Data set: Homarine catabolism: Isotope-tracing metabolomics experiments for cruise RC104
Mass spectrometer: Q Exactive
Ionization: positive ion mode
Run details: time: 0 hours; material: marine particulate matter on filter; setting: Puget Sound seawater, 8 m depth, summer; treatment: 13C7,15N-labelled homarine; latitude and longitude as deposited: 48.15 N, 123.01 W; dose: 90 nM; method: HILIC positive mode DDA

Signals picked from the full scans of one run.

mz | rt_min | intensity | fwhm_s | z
315.0033 | 18.32 | 1.1e4 | 89 | -
358.2008 | 18.32 | 1.0e4 | 20 | -
95.0188 | 18.32 | 7.4e3 | 17 | -
181.1626 | 18.32 | 7.4e3 | 34 | -
368.9574 | 18.34 | 1.1e4 | 71 | -
524.8963 | 18.34 | 9.9e3 | 54 | -
253.9521 | 18.34 | 9.6e3 | 41 | -
164.6117 | 18.34 | 9.3e3 | 20 | -
96.0529 | 18.34 | 8.9e3 | 37 | -
112.0997 | 18.34 | 8.4e3 | 15 | -
117.1023 | 18.37 | 9.9e3 | 42 | -
199.1691 | 18.37 | 7.3e3 | 13 | -
392.2870 | 18.39 | 1.1e4 | 76 | -
163.0292 | 18.39 | 8.3e3 | 14 | -
123.0550 | 18.41 | 1.1e4 | 62 | -
234.1850 | 18.41 | 9.9e3 | 22 | -
312.0158 | 18.41 | 9.0e3 | 61 | -
115.0589 | 18.44 | 1.8e4 | 7 | -
626.9093 | 18.44 | 8.3e3 | 29 | -
229.0721 | 18.44 | 7.7e3 | 21 | -
74.0329 | 18.46 | 9.0e3 | 32 | -
257.1527 | 18.48 | 1.2e4 | 77 | -
101.0349 | 18.48 | 9.3e3 | 50 | -
243.2066 | 18.48 | 8.7e3 | 21 | -
164.0803 | 18.51 | 1.5e4 | 20 | -
96.0448 | 18.51 | 8.8e3 | 15 | -
359.1383 | 18.51 | 7.5e3 | 17 | -
374.9618 | 18.51 | 7.3e3 | 17 | -
301.9868 | 18.53 | 1.9e4 | 7 | -
163.0752 | 18.53 | 7.2e3 | 18 | -
123.0313 | 18.55 | 3.4e4 | 13 | -
500.9474 | 18.55 | 1.2e4 | 22 | -
152.0359 | 18.55 | 9.4e3 | 10 | -
88.0887 | 18.55 | 7.6e3 | 26 | -
253.9520 | 18.58 | 1.1e4 | 25 | -
255.9623 | 18.58 | 8.9e3 | 17 | -
202.0396 | 18.58 | 7.8e3 | 17 | -
169.0470 | 18.60 | 8.7e3 | 58 | -
200.0446 | 18.60 | 8.1e3 | 24 | -
112.0508 | 18.60 | 8.1e3 | 41 | -
232.1151 | 18.60 | 7.4e3 | 14 | -
390.9392 | 18.63 | 8.9e3 | 22 | -
226.1799 | 18.63 | 8.5e3 | 17 | -
290.2686 | 18.63 | 7.8e3 | 12 | -
127.0173 | 18.63 | 7.5e3 | 39 | -
142.0478 | 18.65 | 2.0e4 | 12 | -
100.0396 | 18.65 | 9.7e3 | 116 | -
73.0772 | 18.67 | 8.6e3 | 14 | -
309.9534 | 18.67 | 7.1e3 | 17 | -
96.0448 | 18.70 | 1.1e4 | 26 | -
128.0706 | 18.70 | 1.1e4 | 47 | -
642.8868 | 18.70 | 9.1e3 | 72 | -
187.1262 | 18.70 | 8.2e3 | 39 | -
84.0813 | 18.72 | 2.6e4 | 34 | -
301.9889 | 18.72 | 1.0e4 | 10 | -
99.9709 | 18.72 | 9.4e3 | 25 | -
348.9669 | 18.72 | 9.0e3 | 17 | -
301.9516 | 18.72 | 8.5e3 | 18 | -
350.0165 | 18.72 | 8.4e3 | 8 | -
99.0920 | 18.72 | 7.1e3 | 11 | -
137.9838 | 18.74 | 3.8e4 | 296 | -
156.9825 | 18.74 | 2.9e4 | 95 | -
190.9562 | 18.74 | 2.6e4 | 277 | -
353.9806 | 18.74 | 8.3e3 | 12 | -
259.0080 | 18.74 | 8.3e3 | 25 | -
184.0316 | 18.74 | 8.2e3 | 16 | -
147.1127 | 18.76 | 3.7e4 | 31 | -
354.9773 | 18.76 | 1.1e4 | 29 | -
268.9769 | 18.76 | 8.5e3 | 21 | -
142.0479 | 18.79 | 1.8e4 | 10 | -
237.0007 | 18.79 | 1.1e4 | 57 | -
178.0824 | 18.79 | 1.1e4 | 194 | -
88.1126 | 18.79 | 1.1e4 | 125 | -
226.1587 | 18.79 | 1.0e4 | 63 | -
105.0743 | 18.79 | 8.6e3 | 31 | -
101.0793 | 18.79 | 8.5e3 | 9 | -
123.0491 | 18.81 | 4.2e4 | 65 | -
164.0803 | 18.81 | 1.6e4 | 14 | -
83.0393 | 18.81 | 1.3e4 | 24 | -
319.1144 | 18.81 | 1.1e4 | 18 | -
295.9777 | 18.81 | 9.1e3 | 8 | -
150.0266 | 18.81 | 8.9e3 | 41 | -
249.9805 | 18.81 | 8.1e3 | 28 | -
383.3991 | 18.83 | 3.0e4 | 264 | -
199.1692 | 18.83 | 9.1e3 | 19 | -
130.0863 | 18.85 | 2.9e4 | 49 | -
143.1542 | 18.85 | 1.1e4 | 64 | -
224.9872 | 18.85 | 1.0e4 | 98 | -
75.0940 | 18.85 | 9.5e3 | 22 | -
89.0602 | 18.85 | 9.4e3 | 81 | -
163.0292 | 18.85 | 8.2e3 | 14 | -
747.8304 | 18.85 | 7.1e3 | 13 | -
109.1015 | 18.88 | 9.2e3 | 25 | -
359.1383 | 18.88 | 7.9e3 | 7 | -
315.9984 | 18.90 | 9.6e3 | 56 | -
524.8960 | 18.90 | 9.5e3 | 57 | -
97.0400 | 18.90 | 9.0e3 | 62 | -
126.0203 | 18.90 | 7.1e3 | 18 | -
220.9193 | 18.92 | 9.3e3 | 22 | -
186.9607 | 18.92 | 9.1e3 | 78 | -
117.0660 | 18.92 | 7.8e3 | 25 | -
201.0299 | 18.95 | 2.9e4 | 320 | -
142.0479 | 18.95 | 2.0e4 | 21 | -
663.8607 | 18.95 | 9.8e3 | 8 | -
498.9144 | 18.95 | 9.7e3 | 65 | -
193.1334 | 18.95 | 7.2e3 | 8 | -
184.0566 | 18.97 | 4.0e4 | 378 | -
123.3942 | 18.97 | 1.5e4 | 12 | -
649.8809 | 18.97 | 9.6e3 | 25 | -
118.1227 | 18.97 | 9.5e3 | 85 | -
241.0223 | 18.97 | 8.7e3 | 68 | -
101.0349 | 18.97 | 8.4e3 | 23 | -
229.1989 | 18.97 | 7.4e3 | 8 | -
102.1280 | 18.99 | 4.1e4 | 268 | -
226.0239 | 18.99 | 9.3e3 | 78 | -
229.0720 | 18.99 | 8.8e3 | 37 | -
234.1850 | 18.99 | 8.8e3 | 90 | -
178.1225 | 18.99 | 8.3e3 | 12 | -
202.0395 | 18.99 | 7.1e3 | 8 | -
437.9963 | 19.02 | 3.6e4 | 497 | -
177.0545 | 19.02 | 1.7e4 | 67 | -
123.0655 | 19.02 | 1.4e4 | 47 | -
74.0331 | 19.04 | 1.3e4 | 28 | -
240.9854 | 19.04 | 1.0e4 | 59 | -
348.9669 | 19.04 | 9.6e3 | 10 | -
81.5211 | 19.04 | 8.9e3 | 48 | -
226.0529 | 19.04 | 8.7e3 | 18 | -
62.9824 | 19.04 | 8.1e3 | 33 | -
116.1265 | 19.06 | 2.6e4 | 488 | -
178.0140 | 19.06 | 1.5e4 | 22 | -
434.9290 | 19.06 | 7.8e3 | 14 | -
90.0554 | 19.06 | 7.5e3 | 10 | -
240.0139 | 19.06 | 7.3e3 | 7 | -
313.1430 | 19.08 | 1.3e4 | 117 | -
217.1068 | 19.08 | 1.1e4 | 136 | -
289.9839 | 19.08 | 8.1e3 | 28 | -
236.1077 | 19.11 | 2.2e4 | 31 | -
125.0469 | 19.11 | 1.3e4 | 109 | -
324.2165 | 19.11 | 7.6e3 | 27 | -
273.2532 | 19.13 | 1.8e4 | 150 | -
105.0742 | 19.13 | 9.2e3 | 25 | -
394.0064 | 19.13 | 9.2e3 | 21 | -
241.9987 | 19.13 | 8.5e3 | 8 | -
88.0886 | 19.16 | 1.1e4 | 35 | -
72.0775 | 19.16 | 7.5e3 | 13 | -
194.0773 | 19.16 | 7.4e3 | 12 | -
147.0916 | 19.18 | 1.3e4 | 81 | -
151.1310 | 19.18 | 8.7e3 | 12 | -
226.0340 | 19.18 | 7.4e3 | 19 | -
454.9601 | 19.20 | 1.2e4 | 61 | -
315.9984 | 19.20 | 1.1e4 | 31 | -
280.0017 | 19.20 | 9.1e3 | 37 | -
123.0315 | 19.22 | 3.7e4 | 21 | -
215.0890 | 19.22 | 3.2e4 | 202 | -
127.0172 | 19.25 | 9.0e3 | 24 | -
101.0794 | 19.25 | 7.4e3 | 19 | -
669.8652 | 19.25 | 7.2e3 | 7 | -
103.0869 | 19.26 | 9.9e3 | 33 | -
200.0445 | 19.26 | 9.1e3 | 18 | -
359.1382 | 19.26 | 7.7e3 | 18 | -
123.0660 | 19.29 | 1.2e4 | 28 | -
648.8843 | 19.31 | 1.5e4 | 49 | -
558.9171 | 19.31 | 1.2e4 | 25 | -
257.9862 | 19.31 | 1.0e4 | 84 | -
330.9751 | 19.31 | 9.0e3 | 10 | -
249.9804 | 19.31 | 8.1e3 | 11 | -
368.9574 | 19.34 | 1.3e4 | 73 | -
142.0480 | 19.36 | 1.8e4 | 17 | -
439.9936 | 19.36 | 1.4e4 | 105 | -
109.1014 | 19.36 | 8.8e3 | 65 | -
268.9768 | 19.36 | 8.5e3 | 18 | -
162.1276 | 19.36 | 7.0e3 | 21 | -
99.9877 | 19.38 | 1.2e4 | 175 | -
216.0051 | 19.38 | 1.0e4 | 17 | -
117.1024 | 19.38 | 8.6e3 | 30 | -
192.9538 | 19.38 | 7.1e3 | 13 | -
74.5311 | 19.41 | 1.3e4 | 31 | -
141.0064 | 19.41 | 8.1e3 | 24 | -
89.0602 | 19.43 | 8.9e3 | 13 | -
96.0448 | 19.43 | 8.5e3 | 20 | -
123.3941 | 19.46 | 1.8e4 | 21 | -
115.0948 | 19.46 | 1.2e4 | 126 | -
228.0186 | 19.46 | 9.5e3 | 44 | -
192.0616 | 19.46 | 9.5e3 | 14 | -
127.0978 | 19.48 | 1.9e4 | 31 | -
130.0975 | 19.48 | 1.4e4 | 30 | -
163.5244 | 19.48 | 1.1e4 | 93 | -
164.6117 | 19.48 | 1.1e4 | 103 | -
88.0889 | 19.48 | 1.0e4 | 20 | -
223.0500 | 19.48 | 9.2e3 | 89 | -
181.9942 | 19.48 | 7.4e3 | 11 | -
99.9709 | 19.50 | 9.9e3 | 73 | -
153.0505 | 19.50 | 8.3e3 | 32 | -
255.9621 | 19.50 | 7.5e3 | 11 | -
127.0727 | 19.53 | 2.5e4 | 94 | -
203.0065 | 19.53 | 1.3e4 | 133 | -
499.9510 | 19.53 | 9.5e3 | 51 | -
73.0777 | 19.53 | 9.4e3 | 18 | -
95.0189 | 19.53 | 8.4e3 | 11 | -
187.1261 | 19.53 | 7.5e3 | 11 | -
